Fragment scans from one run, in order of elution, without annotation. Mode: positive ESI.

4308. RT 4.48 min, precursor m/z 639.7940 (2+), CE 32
Ion at 853.4029, int. 369 / Ion at 754.3439, int. 363 / Ion at 639.7892, int. 748 / Ion at 578.2661, int. 279 / Ion at 383.1556, int. 301 / Ion at 355.1611, int. 999 / Ion at 337.1512, int. 298 / Ion at 303.1300, int. 277 / Ion at 216.0979, int. 522 / Ion at 193.0821, int. 899 / Ion at 175.0715, int. 301 / Ion at 129.1022, int. 599 / Ion at 106.0499, int. 441 / Ion at 101.0711, int. 571

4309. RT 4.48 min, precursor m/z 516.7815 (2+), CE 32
Ion at 791.3672, int. 28 / Ion at 605.2881, int. 24 / Ion at 516.7817, int. 999 / Ion at 508.2691, int. 27 / Ion at 468.2561, int. 38 / Ion at 244.0937, int. 34 / Ion at 199.0720, int. 26 / Ion at 159.0944, int. 26 / Ion at 133.0606, int. 42 / Ion at 129.1021, int. 96 / Ion at 116.0710, int. 40 / Ion at 110.0715, int. 46 / Ion at 84.0809, int. 69 / Ion at 84.0445, int. 42

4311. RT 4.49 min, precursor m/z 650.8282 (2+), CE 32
Ion at 868.4709, int. 78 / Ion at 867.4696, int. 216 / Ion at 650.8286, int. 999 / Ion at 641.8239, int. 68 / Ion at 598.3108, int. 72 / Ion at 434.1878, int. 390 / Ion at 240.1346, int. 94 / Ion at 232.0930, int. 65 / Ion at 193.0821, int. 86 / Ion at 186.0877, int. 66 / Ion at 185.0923, int. 110 / Ion at 157.0972, int. 87 / Ion at 145.0609, int. 79 / Ion at 129.1024, int. 293

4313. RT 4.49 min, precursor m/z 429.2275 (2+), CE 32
Ion at 429.2287, int. 999 / Ion at 372.6852, int. 164 / Ion at 216.0988, int. 70 / Ion at 181.0612, int. 114 / Ion at 129.1023, int. 470 / Ion at 110.0713, int. 234 / Ion at 106.0499, int. 92 / Ion at 105.0661, int. 108 / Ion at 101.0716, int. 83 / Ion at 86.0965, int. 435 / Ion at 84.0808, int. 340 / Ion at 84.0445, int. 282 / Ion at 70.0653, int. 776 / Ion at 60.0447, int. 176

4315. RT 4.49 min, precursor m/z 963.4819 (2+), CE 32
Ion at 963.4724, int. 999 / Ion at 954.9654, int. 33 / Ion at 954.4630, int. 36 / Ion at 910.9516, int. 34 / Ion at 857.4080, int. 42 / Ion at 856.9077, int. 140 / Ion at 856.4082, int. 197 / Ion at 462.2563, int. 32 / Ion at 347.2289, int. 60 / Ion at 295.1404, int. 36 / Ion at 244.1296, int. 50 / Ion at 226.1196, int. 37 / Ion at 216.0982, int. 34 / Ion at 187.1442, int. 177

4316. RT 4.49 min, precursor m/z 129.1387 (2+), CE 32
Ion at 133.0256, int. 55 / Ion at 129.1386, int. 261 / Ion at 127.0344, int. 94 / Ion at 115.0148, int. 488 / Ion at 113.0189, int. 92 / Ion at 112.1124, int. 365 / Ion at 103.0545, int. 106 / Ion at 84.0808, int. 529 / Ion at 84.0445, int. 999 / Ion at 83.0685, int. 108

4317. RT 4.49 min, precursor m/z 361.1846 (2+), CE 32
Ion at 634.3248, int. 407 / Ion at 521.2463, int. 337 / Ion at 460.2629, int. 157 / Ion at 347.1869, int. 190 / Ion at 344.1396, int. 197 / Ion at 327.1125, int. 269 / Ion at 281.1105, int. 190 / Ion at 173.1294, int. 701 / Ion at 147.0774, int. 174 / Ion at 129.1031, int. 211 / Ion at 110.0714, int. 671 / Ion at 86.0964, int. 290 / Ion at 70.0652, int. 611 / Ion at 60.0446, int. 999

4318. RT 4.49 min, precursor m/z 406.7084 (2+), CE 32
Ion at 553.7781, int. 33 / Ion at 390.1450, int. 125 / Ion at 327.1141, int. 69 / Ion at 275.0567, int. 96 / Ion at 274.0546, int. 999 / Ion at 271.1222, int. 40 / Ion at 256.0429, int. 57 / Ion at 203.0811, int. 102 / Ion at 158.0434, int. 127 / Ion at 139.0001, int. 43 / Ion at 129.1022, int. 52 / Ion at 110.0712, int. 84 / Ion at 86.0965, int. 120 / Ion at 84.0442, int. 50

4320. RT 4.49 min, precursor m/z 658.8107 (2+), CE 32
Ion at 956.4681, int. 94 / Ion at 882.4531, int. 101 / Ion at 756.3605, int. 101 / Ion at 753.4063, int. 100 / Ion at 653.6473, int. 177 / Ion at 653.3297, int. 242 / Ion at 644.2878, int. 81 / Ion at 643.2797, int. 372 / Ion at 625.3515, int. 89 / Ion at 610.3070, int. 128 / Ion at 254.1251, int. 107 / Ion at 147.0771, int. 83 / Ion at 129.1018, int. 170 / Ion at 110.0713, int. 999

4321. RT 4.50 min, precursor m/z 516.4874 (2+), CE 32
Ion at 1010.5625, int. 337 / Ion at 508.2719, int. 341 / Ion at 507.7752, int. 271 / Ion at 468.2578, int. 604 / Ion at 411.7122, int. 241 / Ion at 402.7143, int. 278 / Ion at 199.0705, int. 317 / Ion at 129.1022, int. 999 / Ion at 129.0661, int. 234 / Ion at 116.0705, int. 489 / Ion at 110.0717, int. 674 / Ion at 86.0963, int. 331 / Ion at 84.0810, int. 811 / Ion at 84.0444, int. 526

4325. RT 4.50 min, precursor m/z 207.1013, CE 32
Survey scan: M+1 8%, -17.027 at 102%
Ion at 190.0762, int. 999 / Ion at 189.0728, int. 37 / Ion at 172.0667, int. 24 / Ion at 161.1004, int. 30 / Ion at 159.0918, int. 28 / Ion at 148.0658, int. 349 / Ion at 147.0637, int. 124 / Ion at 146.0871, int. 45 / Ion at 146.0603, int. 124 / Ion at 144.0798, int. 41 / Ion at 142.9382, int. 18 / Ion at 134.0877, int. 23 / Ion at 132.0815, int. 20 / Ion at 118.0655, int. 34

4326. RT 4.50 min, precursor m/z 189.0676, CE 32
Ion at 171.0629, int. 84 / Ion at 147.0634, int. 999 / Ion at 146.0601, int. 214 / Ion at 145.0843, int. 212 / Ion at 144.0789, int. 43 / Ion at 143.0687, int. 35 / Ion at 119.0688, int. 175 / Ion at 118.0643, int. 64

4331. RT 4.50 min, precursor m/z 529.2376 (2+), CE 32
Ion at 529.2435, int. 999 / Ion at 524.7332, int. 141 / Ion at 518.7446, int. 240 / Ion at 518.4929, int. 344 / Ion at 518.2435, int. 262 / Ion at 480.7504, int. 271 / Ion at 480.2520, int. 530 / Ion at 465.2420, int. 206 / Ion at 129.1021, int. 320 / Ion at 110.0713, int. 638 / Ion at 101.0713, int. 122 / Ion at 86.0968, int. 235 / Ion at 84.0809, int. 270 / Ion at 84.0444, int. 378

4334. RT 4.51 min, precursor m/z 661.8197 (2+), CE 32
Ion at 1083.5123, int. 22 / Ion at 861.4564, int. 31 / Ion at 754.3362, int. 64 / Ion at 661.8196, int. 999 / Ion at 653.3135, int. 24 / Ion at 652.8139, int. 27 / Ion at 589.9276, int. 25 / Ion at 589.5924, int. 26 / Ion at 569.2850, int. 26 / Ion at 456.1698, int. 54 / Ion at 240.1345, int. 24 / Ion at 222.1238, int. 21 / Ion at 187.1442, int. 55 / Ion at 129.1023, int. 152

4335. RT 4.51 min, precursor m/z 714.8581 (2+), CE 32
Ion at 868.4713, int. 34 / Ion at 867.4721, int. 186 / Ion at 754.3902, int. 43 / Ion at 714.8599, int. 999 / Ion at 706.3543, int. 48 / Ion at 705.8461, int. 51 / Ion at 569.3041, int. 44 / Ion at 562.2494, int. 218 / Ion at 240.1362, int. 45 / Ion at 234.1087, int. 99 / Ion at 217.0813, int. 42 / Ion at 147.0764, int. 191 / Ion at 130.0504, int. 115 / Ion at 129.1020, int. 125

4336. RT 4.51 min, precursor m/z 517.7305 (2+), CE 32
Ion at 791.3700, int. 530 / Ion at 605.2867, int. 378 / Ion at 333.1790, int. 212 / Ion at 244.0923, int. 839 / Ion at 227.0669, int. 319 / Ion at 218.1501, int. 436 / Ion at 159.0935, int. 535 / Ion at 133.0609, int. 999 / Ion at 130.0658, int. 221 / Ion at 129.1023, int. 658 / Ion at 110.0716, int. 255 / Ion at 88.0398, int. 370 / Ion at 84.0808, int. 455 / Ion at 84.0443, int. 306

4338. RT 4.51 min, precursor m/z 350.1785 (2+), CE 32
Ion at 405.1958, int. 100 / Ion at 350.1770, int. 999 / Ion at 344.5059, int. 202 / Ion at 344.1754, int. 257 / Ion at 340.5063, int. 159 / Ion at 340.1745, int. 444 / Ion at 334.4995, int. 107 / Ion at 129.1021, int. 351 / Ion at 116.0696, int. 89 / Ion at 110.0713, int. 107 / Ion at 84.0807, int. 318 / Ion at 84.0446, int. 176 / Ion at 72.0808, int. 222 / Ion at 70.0653, int. 254

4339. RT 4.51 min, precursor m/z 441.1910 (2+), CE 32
Ion at 520.1986, int. 266 / Ion at 441.1913, int. 740 / Ion at 405.1746, int. 220 / Ion at 362.1819, int. 132 / Ion at 290.1455, int. 542 / Ion at 249.0985, int. 999 / Ion at 221.1034, int. 716 / Ion at 176.0817, int. 238 / Ion at 175.1190, int. 330 / Ion at 129.1024, int. 218 / Ion at 110.0716, int. 491 / Ion at 84.0809, int. 139 / Ion at 84.0446, int. 177 / Ion at 70.0654, int. 152

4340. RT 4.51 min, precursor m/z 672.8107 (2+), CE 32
Ion at 861.4657, int. 18 / Ion at 680.3507, int. 19 / Ion at 679.8546, int. 26 / Ion at 672.8118, int. 999 / Ion at 664.3040, int. 30 / Ion at 663.8006, int. 53 / Ion at 654.7775, int. 18 / Ion at 641.8177, int. 21 / Ion at 629.7909, int. 41 / Ion at 629.2943, int. 105 / Ion at 274.0925, int. 29 / Ion at 187.1441, int. 26 / Ion at 129.1020, int. 34 / Ion at 110.0713, int. 55

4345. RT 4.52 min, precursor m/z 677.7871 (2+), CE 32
Ion at 672.2761, int. 243 / Ion at 669.2765, int. 302 / Ion at 668.7718, int. 503 / Ion at 662.2781, int. 187 / Ion at 660.2731, int. 209 / Ion at 654.2674, int. 181 / Ion at 653.7708, int. 314 / Ion at 631.2778, int. 187 / Ion at 616.7717, int. 189 / Ion at 616.2672, int. 201 / Ion at 187.1443, int. 386 / Ion at 138.0545, int. 259 / Ion at 129.1026, int. 999 / Ion at 110.0721, int. 470

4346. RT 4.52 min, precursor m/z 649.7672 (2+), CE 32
Ion at 867.8971, int. 428 / Ion at 867.4025, int. 752 / Ion at 825.4532, int. 260 / Ion at 824.9493, int. 405 / Ion at 618.3298, int. 236 / Ion at 617.9994, int. 288 / Ion at 578.9360, int. 398 / Ion at 578.6100, int. 784 / Ion at 274.0926, int. 297 / Ion at 201.1232, int. 276 / Ion at 187.1443, int. 999 / Ion at 129.1024, int. 279 / Ion at 121.0288, int. 196 / Ion at 110.0715, int. 310

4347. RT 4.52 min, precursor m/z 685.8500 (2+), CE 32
Ion at 921.8217, int. 312 / Ion at 921.3203, int. 339 / Ion at 679.9459, int. 254 / Ion at 676.8407, int. 375 / Ion at 670.2999, int. 303 / Ion at 437.0842, int. 199 / Ion at 301.1353, int. 186 / Ion at 187.1434, int. 433 / Ion at 148.9384, int. 183 / Ion at 142.1100, int. 250 / Ion at 138.0530, int. 185 / Ion at 129.1019, int. 631 / Ion at 110.0716, int. 999 / Ion at 96.9448, int. 162

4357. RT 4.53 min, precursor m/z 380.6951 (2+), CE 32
Ion at 472.2424, int. 161 / Ion at 363.5316, int. 234 / Ion at 316.1555, int. 567 / Ion at 302.8172, int. 168 / Ion at 240.1345, int. 216 / Ion at 226.1182, int. 288 / Ion at 173.0556, int. 184 / Ion at 129.1025, int. 778 / Ion at 113.0415, int. 241 / Ion at 110.0709, int. 165 / Ion at 88.0394, int. 290 / Ion at 84.0808, int. 333 / Ion at 84.0442, int. 168 / Ion at 72.0809, int. 999

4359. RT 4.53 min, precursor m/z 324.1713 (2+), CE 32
Ion at 546.2880, int. 428 / Ion at 433.2053, int. 178 / Ion at 417.2459, int. 842 / Ion at 304.1617, int. 342 / Ion at 231.0980, int. 228 / Ion at 203.1029, int. 604 / Ion at 175.1184, int. 182 / Ion at 168.0654, int. 159 / Ion at 140.0696, int. 214 / Ion at 102.0548, int. 162 / Ion at 84.0445, int. 605 / Ion at 74.0601, int. 999 / Ion at 70.0654, int. 195 / Ion at 56.0498, int. 233

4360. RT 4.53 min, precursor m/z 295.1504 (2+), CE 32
Ion at 312.1327, int. 156 / Ion at 263.6375, int. 137 / Ion at 255.1233, int. 245 / Ion at 246.1154, int. 264 / Ion at 243.1332, int. 130 / Ion at 236.8793, int. 144 / Ion at 197.1292, int. 233 / Ion at 184.0732, int. 132 / Ion at 132.1025, int. 327 / Ion at 115.0502, int. 307 / Ion at 101.0715, int. 164 / Ion at 87.0558, int. 223 / Ion at 86.0964, int. 999 / Ion at 84.0444, int. 758

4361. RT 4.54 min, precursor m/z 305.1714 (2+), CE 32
Ion at 448.0998, int. 166 / Ion at 381.2175, int. 231 / Ion at 322.9511, int. 218 / Ion at 290.9279, int. 232 / Ion at 283.1765, int. 536 / Ion at 220.8825, int. 346 / Ion at 218.8689, int. 531 / Ion at 183.1493, int. 595 / Ion at 129.1028, int. 354 / Ion at 112.1122, int. 346 / Ion at 110.0716, int. 999 / Ion at 86.0965, int. 334 / Ion at 84.0808, int. 425 / Ion at 70.0653, int. 371

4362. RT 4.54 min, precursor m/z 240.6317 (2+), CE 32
Ion at 259.0500, int. 167 / Ion at 243.0201, int. 423 / Ion at 240.6318, int. 662 / Ion at 229.0014, int. 831 / Ion at 228.0251, int. 165 / Ion at 227.0209, int. 999 / Ion at 226.9205, int. 152 / Ion at 226.0431, int. 316 / Ion at 217.6293, int. 596 / Ion at 210.9881, int. 202 / Ion at 181.9176, int. 236 / Ion at 129.1025, int. 637 / Ion at 110.0714, int. 405 / Ion at 84.0803, int. 142

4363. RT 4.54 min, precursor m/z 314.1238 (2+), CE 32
Ion at 314.1205, int. 999 / Ion at 300.0625, int. 344 / Ion at 282.0514, int. 85 / Ion at 258.0851, int. 121 / Ion at 257.5824, int. 613 / Ion at 249.0673, int. 134 / Ion at 248.5766, int. 85 / Ion at 235.0724, int. 295 / Ion at 234.5791, int. 162 / Ion at 225.0692, int. 244 / Ion at 197.0746, int. 738 / Ion at 170.5491, int. 116 / Ion at 156.0484, int. 363 / Ion at 86.0965, int. 466

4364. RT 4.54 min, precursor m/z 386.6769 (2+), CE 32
Ion at 442.2754, int. 323 / Ion at 254.0779, int. 447 / Ion at 252.0737, int. 348 / Ion at 226.1763, int. 329 / Ion at 157.1114, int. 215 / Ion at 129.1021, int. 999 / Ion at 116.0710, int. 369 / Ion at 112.0868, int. 263 / Ion at 110.0718, int. 214 / Ion at 86.0973, int. 218 / Ion at 84.0809, int. 902 / Ion at 84.0449, int. 342 / Ion at 72.0810, int. 324 / Ion at 70.0655, int. 493

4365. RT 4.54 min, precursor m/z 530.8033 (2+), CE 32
Ion at 682.8740, int. 109 / Ion at 682.3752, int. 422 / Ion at 624.8664, int. 120 / Ion at 589.3404, int. 97 / Ion at 525.6182, int. 103 / Ion at 525.2881, int. 94 / Ion at 229.1172, int. 172 / Ion at 201.1234, int. 999 / Ion at 156.0768, int. 460 / Ion at 141.1011, int. 98 / Ion at 129.1022, int. 386 / Ion at 110.0714, int. 948 / Ion at 86.0964, int. 364 / Ion at 84.0808, int. 206

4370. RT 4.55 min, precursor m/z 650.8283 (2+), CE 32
Ion at 868.4025, int. 218 / Ion at 867.9008, int. 440 / Ion at 867.4041, int. 467 / Ion at 650.8328, int. 120 / Ion at 579.2673, int. 256 / Ion at 578.9386, int. 560 / Ion at 578.6111, int. 528 / Ion at 215.1392, int. 142 / Ion at 188.1470, int. 104 / Ion at 187.1443, int. 999 / Ion at 142.1226, int. 88 / Ion at 129.1024, int. 226 / Ion at 110.0717, int. 106 / Ion at 101.0710, int. 199

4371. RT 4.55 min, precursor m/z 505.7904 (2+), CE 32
Ion at 771.4487, int. 53 / Ion at 505.7912, int. 999 / Ion at 496.7881, int. 36 / Ion at 448.2620, int. 36 / Ion at 442.2778, int. 71 / Ion at 434.2550, int. 36 / Ion at 391.7184, int. 37 / Ion at 386.2274, int. 29 / Ion at 240.1365, int. 33 / Ion at 222.1244, int. 35 / Ion at 129.1023, int. 317 / Ion at 116.0709, int. 77 / Ion at 84.0808, int. 149 / Ion at 70.0652, int. 62

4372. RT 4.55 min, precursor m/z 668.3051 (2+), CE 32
Ion at 928.4399, int. 320 / Ion at 894.3816, int. 295 / Ion at 668.3090, int. 999 / Ion at 659.2964, int. 307 / Ion at 615.7812, int. 286 / Ion at 216.0989, int. 430 / Ion at 193.0818, int. 667 / Ion at 187.1427, int. 443 / Ion at 187.0727, int. 423 / Ion at 175.0712, int. 272 / Ion at 159.0769, int. 555 / Ion at 141.0659, int. 506 / Ion at 129.1024, int. 497 / Ion at 101.0713, int. 382

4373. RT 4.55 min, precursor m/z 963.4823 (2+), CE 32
Ion at 963.4750, int. 999 / Ion at 954.9714, int. 37 / Ion at 911.4554, int. 35 / Ion at 910.9549, int. 42 / Ion at 857.4100, int. 43 / Ion at 856.9100, int. 133 / Ion at 856.4106, int. 200 / Ion at 803.8950, int. 34 / Ion at 747.3568, int. 34 / Ion at 347.2285, int. 47 / Ion at 295.1404, int. 34 / Ion at 244.1297, int. 38 / Ion at 226.1200, int. 33 / Ion at 187.1442, int. 179

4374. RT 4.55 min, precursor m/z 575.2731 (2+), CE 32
Ion at 742.3737, int. 333 / Ion at 522.7548, int. 350 / Ion at 272.1245, int. 324 / Ion at 244.1321, int. 363 / Ion at 216.0977, int. 320 / Ion at 193.0818, int. 999 / Ion at 175.0717, int. 332 / Ion at 133.0612, int. 594 / Ion at 129.1024, int. 744 / Ion at 110.0716, int. 365 / Ion at 106.0501, int. 497 / Ion at 101.0710, int. 706 / Ion at 84.0809, int. 514 / Ion at 84.0445, int. 782

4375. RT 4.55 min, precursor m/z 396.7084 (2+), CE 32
Ion at 578.3120, int. 239 / Ion at 215.1025, int. 151 / Ion at 187.1441, int. 109 / Ion at 187.1082, int. 999 / Ion at 142.0870, int. 116 / Ion at 129.1022, int. 425 / Ion at 110.0715, int. 121 / Ion at 106.0499, int. 458 / Ion at 86.0965, int. 494 / Ion at 84.0809, int. 276 / Ion at 84.0445, int. 105 / Ion at 72.0809, int. 188 / Ion at 70.0651, int. 146 / Ion at 60.0449, int. 180

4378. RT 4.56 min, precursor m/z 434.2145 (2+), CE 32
Ion at 434.2139, int. 844 / Ion at 206.0849, int. 659 / Ion at 205.0820, int. 999 / Ion at 202.1264, int. 472 / Ion at 201.1232, int. 488 / Ion at 159.0768, int. 270 / Ion at 156.0767, int. 593 / Ion at 140.0709, int. 191 / Ion at 129.1023, int. 380 / Ion at 116.0704, int. 164 / Ion at 110.0713, int. 639 / Ion at 102.0548, int. 250 / Ion at 86.0964, int. 496 / Ion at 84.0442, int. 335

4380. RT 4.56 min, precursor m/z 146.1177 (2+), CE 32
Ion at 129.0530, int. 45 / Ion at 128.0706, int. 97 / Ion at 118.0650, int. 999 / Ion at 111.0439, int. 51 / Ion at 110.0605, int. 57 / Ion at 100.1121, int. 120 / Ion at 100.0757, int. 67 / Ion at 100.0481, int. 56 / Ion at 87.0443, int. 47 / Ion at 86.0964, int. 59 / Ion at 86.0599, int. 58 / Ion at 83.0494, int. 41 / Ion at 81.0333, int. 75 / Ion at 72.0808, int. 72

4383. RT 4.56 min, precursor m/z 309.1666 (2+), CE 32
Ion at 518.2555, int. 526 / Ion at 404.2372, int. 73 / Ion at 403.2304, int. 188 / Ion at 302.7780, int. 64 / Ion at 274.1864, int. 81 / Ion at 268.3189, int. 88 / Ion at 236.8804, int. 109 / Ion at 218.8684, int. 121 / Ion at 208.8839, int. 137 / Ion at 187.1067, int. 91 / Ion at 95.6385, int. 60 / Ion at 84.0806, int. 89 / Ion at 72.0809, int. 999 / Ion at 55.0548, int. 78

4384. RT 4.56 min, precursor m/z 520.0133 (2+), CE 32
Ion at 622.2938, int. 155 / Ion at 610.8194, int. 168 / Ion at 610.3189, int. 212 / Ion at 554.2814, int. 154 / Ion at 553.7780, int. 235 / Ion at 515.7603, int. 225 / Ion at 129.1019, int. 419 / Ion at 110.0715, int. 999 / Ion at 106.0510, int. 208 / Ion at 101.0712, int. 174 / Ion at 86.0967, int. 571 / Ion at 84.0810, int. 391 / Ion at 84.0444, int. 606 / Ion at 74.0606, int. 240

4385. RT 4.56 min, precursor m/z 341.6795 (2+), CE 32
Ion at 320.1850, int. 278 / Ion at 319.6847, int. 999 / Ion at 310.6794, int. 165 / Ion at 304.6802, int. 139 / Ion at 254.1381, int. 177 / Ion at 249.1010, int. 107 / Ion at 240.1396, int. 375 / Ion at 225.1289, int. 210 / Ion at 221.1003, int. 119 / Ion at 155.1174, int. 153 / Ion at 132.1022, int. 155 / Ion at 110.0713, int. 561 / Ion at 86.0964, int. 512 / Ion at 84.0809, int. 120

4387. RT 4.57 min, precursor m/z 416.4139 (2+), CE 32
Ion at 156.0768, int. 225 / Ion at 129.1023, int. 319 / Ion at 110.0717, int. 999 / Ion at 97.9484, int. 206 / Ion at 86.0964, int. 772 / Ion at 85.3528, int. 221 / Ion at 84.7395, int. 235 / Ion at 84.0811, int. 276 / Ion at 84.0444, int. 612 / Ion at 74.0603, int. 275 / Ion at 72.0801, int. 216 / Ion at 70.0652, int. 414

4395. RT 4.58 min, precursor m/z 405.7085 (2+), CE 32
Ion at 498.7789, int. 414 / Ion at 388.0993, int. 673 / Ion at 362.0803, int. 442 / Ion at 360.1042, int. 704 / Ion at 346.0872, int. 999 / Ion at 274.0563, int. 382 / Ion at 247.9940, int. 343 / Ion at 139.5444, int. 354 / Ion at 133.6671, int. 358 / Ion at 115.5784, int. 367 / Ion at 110.0711, int. 909 / Ion at 101.0707, int. 493 / Ion at 86.0966, int. 683 / Ion at 70.0656, int. 644

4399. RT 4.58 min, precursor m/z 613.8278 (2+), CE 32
Ion at 987.5232, int. 21 / Ion at 786.4459, int. 23 / Ion at 658.3526, int. 68 / Ion at 613.8287, int. 999 / Ion at 604.8245, int. 31 / Ion at 549.3083, int. 22 / Ion at 494.2644, int. 21 / Ion at 332.1440, int. 63 / Ion at 240.1358, int. 30 / Ion at 235.0910, int. 24 / Ion at 222.1234, int. 22 / Ion at 187.1439, int. 32 / Ion at 185.0921, int. 33 / Ion at 129.1024, int. 224

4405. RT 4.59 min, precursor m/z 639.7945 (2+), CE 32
Ion at 853.4081, int. 335 / Ion at 634.0156, int. 348 / Ion at 633.6865, int. 359 / Ion at 383.1553, int. 351 / Ion at 355.1612, int. 999 / Ion at 337.1509, int. 307 / Ion at 216.0975, int. 513 / Ion at 201.1231, int. 312 / Ion at 193.0818, int. 903 / Ion at 175.0697, int. 392 / Ion at 129.1025, int. 735 / Ion at 110.0713, int. 635 / Ion at 106.0500, int. 431 / Ion at 101.0711, int. 640

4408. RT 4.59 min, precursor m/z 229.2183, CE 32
Ion at 116.0707, int. 999 / Ion at 86.0965, int. 574 / Ion at 70.0653, int. 74 / Ion at 69.0700, int. 27

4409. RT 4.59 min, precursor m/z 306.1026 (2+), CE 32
Ion at 479.4480, int. 286 / Ion at 324.1242, int. 336 / Ion at 306.1041, int. 977 / Ion at 275.1017, int. 330 / Ion at 246.4814, int. 283 / Ion at 203.0354, int. 412 / Ion at 185.0239, int. 999 / Ion at 167.0131, int. 672 / Ion at 140.0013, int. 566 / Ion at 136.0618, int. 643 / Ion at 98.5699, int. 221 / Ion at 84.0442, int. 305 / Ion at 74.6502, int. 248 / Ion at 55.2589, int. 230

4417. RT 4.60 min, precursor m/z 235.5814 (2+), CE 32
Ion at 355.1293, int. 103 / Ion at 302.1016, int. 67 / Ion at 284.0908, int. 69 / Ion at 243.0280, int. 75 / Ion at 235.5813, int. 409 / Ion at 225.0180, int. 137 / Ion at 206.0636, int. 100 / Ion at 199.5711, int. 141 / Ion at 190.5659, int. 109 / Ion at 187.5747, int. 141 / Ion at 187.0733, int. 999 / Ion at 178.0681, int. 360 / Ion at 169.0614, int. 72 / Ion at 86.0964, int. 151

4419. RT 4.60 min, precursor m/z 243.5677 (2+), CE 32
Ion at 397.0760, int. 119 / Ion at 337.0587, int. 204 / Ion at 254.0572, int. 109 / Ion at 235.0538, int. 187 / Ion at 212.0518, int. 160 / Ion at 200.0520, int. 123 / Ion at 191.0466, int. 210 / Ion at 185.5484, int. 182 / Ion at 185.0465, int. 999 / Ion at 176.0414, int. 210 / Ion at 162.0434, int. 139 / Ion at 90.0550, int. 367 / Ion at 88.0392, int. 226 / Ion at 70.0292, int. 122

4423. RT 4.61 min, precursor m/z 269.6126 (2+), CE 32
Ion at 315.0858, int. 103 / Ion at 297.0742, int. 127 / Ion at 269.6128, int. 630 / Ion at 261.6014, int. 210 / Ion at 261.0998, int. 999 / Ion at 260.6067, int. 153 / Ion at 252.0944, int. 52 / Ion at 247.1021, int. 55 / Ion at 214.5900, int. 101 / Ion at 205.5847, int. 52 / Ion at 197.1284, int. 62 / Ion at 86.0965, int. 119 / Ion at 84.0804, int. 87 / Ion at 84.0446, int. 233

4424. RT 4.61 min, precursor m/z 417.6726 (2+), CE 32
Ion at 373.2452, int. 204 / Ion at 346.1495, int. 312 / Ion at 244.0927, int. 532 / Ion at 231.1242, int. 216 / Ion at 227.0663, int. 207 / Ion at 203.1288, int. 521 / Ion at 202.1261, int. 446 / Ion at 201.1234, int. 617 / Ion at 159.0928, int. 316 / Ion at 155.1174, int. 253 / Ion at 133.0608, int. 999 / Ion at 88.0393, int. 257 / Ion at 86.0966, int. 297 / Ion at 84.0445, int. 335

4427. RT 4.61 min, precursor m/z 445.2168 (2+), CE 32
Ion at 355.1609, int. 317 / Ion at 337.1490, int. 294 / Ion at 240.1348, int. 178 / Ion at 201.1235, int. 551 / Ion at 130.0501, int. 256 / Ion at 129.1023, int. 764 / Ion at 110.0716, int. 442 / Ion at 102.0550, int. 245 / Ion at 101.0711, int. 262 / Ion at 88.0396, int. 219 / Ion at 86.0963, int. 288 / Ion at 84.0809, int. 241 / Ion at 84.0444, int. 999 / Ion at 72.0808, int. 607

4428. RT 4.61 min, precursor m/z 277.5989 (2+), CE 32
Ion at 294.0504, int. 255 / Ion at 277.5993, int. 777 / Ion at 268.5895, int. 433 / Ion at 235.1687, int. 371 / Ion at 218.8697, int. 311 / Ion at 205.9879, int. 345 / Ion at 205.0018, int. 278 / Ion at 197.1281, int. 713 / Ion at 143.0015, int. 290 / Ion at 86.0966, int. 377 / Ion at 85.0279, int. 324 / Ion at 84.0805, int. 547 / Ion at 84.0444, int. 999 / Ion at 73.0649, int. 335

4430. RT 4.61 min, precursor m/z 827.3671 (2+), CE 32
Ion at 827.3607, int. 852 / Ion at 819.8484, int. 162 / Ion at 819.3524, int. 623 / Ion at 818.8520, int. 999 / Ion at 818.3577, int. 345 / Ion at 699.3160, int. 116 / Ion at 698.8174, int. 154 / Ion at 256.1435, int. 84 / Ion at 212.1036, int. 102 / Ion at 195.0831, int. 88 / Ion at 187.0711, int. 84 / Ion at 147.0765, int. 109 / Ion at 130.0491, int. 78 / Ion at 129.1023, int. 128

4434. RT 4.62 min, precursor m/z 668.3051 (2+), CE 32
Ion at 928.4355, int. 372 / Ion at 668.3068, int. 999 / Ion at 659.7922, int. 309 / Ion at 659.3004, int. 285 / Ion at 615.7797, int. 306 / Ion at 216.0985, int. 378 / Ion at 193.0822, int. 662 / Ion at 187.0720, int. 396 / Ion at 175.0714, int. 256 / Ion at 159.0766, int. 515 / Ion at 141.0660, int. 437 / Ion at 129.1022, int. 395 / Ion at 106.0501, int. 297 / Ion at 101.0708, int. 370

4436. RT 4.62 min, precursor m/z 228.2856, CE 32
Ion at 116.0705, int. 999 / Ion at 86.0964, int. 677 / Ion at 70.0652, int. 99 / Ion at 69.0700, int. 35

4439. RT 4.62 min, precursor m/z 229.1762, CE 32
Ion at 116.0707, int. 999 / Ion at 86.0965, int. 578 / Ion at 70.0652, int. 74 / Ion at 69.0697, int. 30

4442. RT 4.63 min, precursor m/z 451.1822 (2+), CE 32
Ion at 471.1604, int. 140 / Ion at 470.1560, int. 999 / Ion at 453.1279, int. 125 / Ion at 355.1325, int. 121 / Ion at 344.1454, int. 118 / Ion at 302.1015, int. 116 / Ion at 229.1185, int. 245 / Ion at 225.0181, int. 115 / Ion at 204.0977, int. 470 / Ion at 201.1234, int. 515 / Ion at 187.0703, int. 256 / Ion at 170.0451, int. 135 / Ion at 87.0550, int. 128 / Ion at 72.0809, int. 147

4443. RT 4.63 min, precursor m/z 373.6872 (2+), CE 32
Ion at 648.2943, int. 62 / Ion at 647.3022, int. 239 / Ion at 532.2710, int. 157 / Ion at 433.2001, int. 56 / Ion at 416.1795, int. 33 / Ion at 373.6886, int. 83 / Ion at 330.1050, int. 34 / Ion at 239.1520, int. 33 / Ion at 215.1034, int. 47 / Ion at 187.1069, int. 79 / Ion at 129.1024, int. 36 / Ion at 72.0809, int. 999 / Ion at 70.0654, int. 33 / Ion at 55.0545, int. 79

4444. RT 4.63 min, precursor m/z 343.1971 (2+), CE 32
Ion at 305.5973, int. 62 / Ion at 253.0917, int. 40 / Ion at 229.1182, int. 241 / Ion at 228.1350, int. 38 / Ion at 201.1234, int. 999 / Ion at 183.1131, int. 66 / Ion at 159.0913, int. 43 / Ion at 156.1018, int. 42 / Ion at 141.1022, int. 49 / Ion at 130.0651, int. 59 / Ion at 110.0715, int. 57 / Ion at 88.0393, int. 91 / Ion at 87.0554, int. 308 / Ion at 86.0965, int. 183

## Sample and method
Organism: Homo sapiens
Acquired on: Thermo Q Exactive HF-X Orbitrap
Study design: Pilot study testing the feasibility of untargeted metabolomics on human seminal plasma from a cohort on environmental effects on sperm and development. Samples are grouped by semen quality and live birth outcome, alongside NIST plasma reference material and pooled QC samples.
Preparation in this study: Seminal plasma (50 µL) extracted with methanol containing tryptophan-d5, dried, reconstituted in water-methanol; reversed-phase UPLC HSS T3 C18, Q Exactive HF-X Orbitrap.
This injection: clinical group: normal semen quality; material: seminal plasma; birth outcome: Live birth; chromatography: Reversed phase; Acquity UPLC HSS T3 C18 (100 x 2.1mm, 1.8um)
Study: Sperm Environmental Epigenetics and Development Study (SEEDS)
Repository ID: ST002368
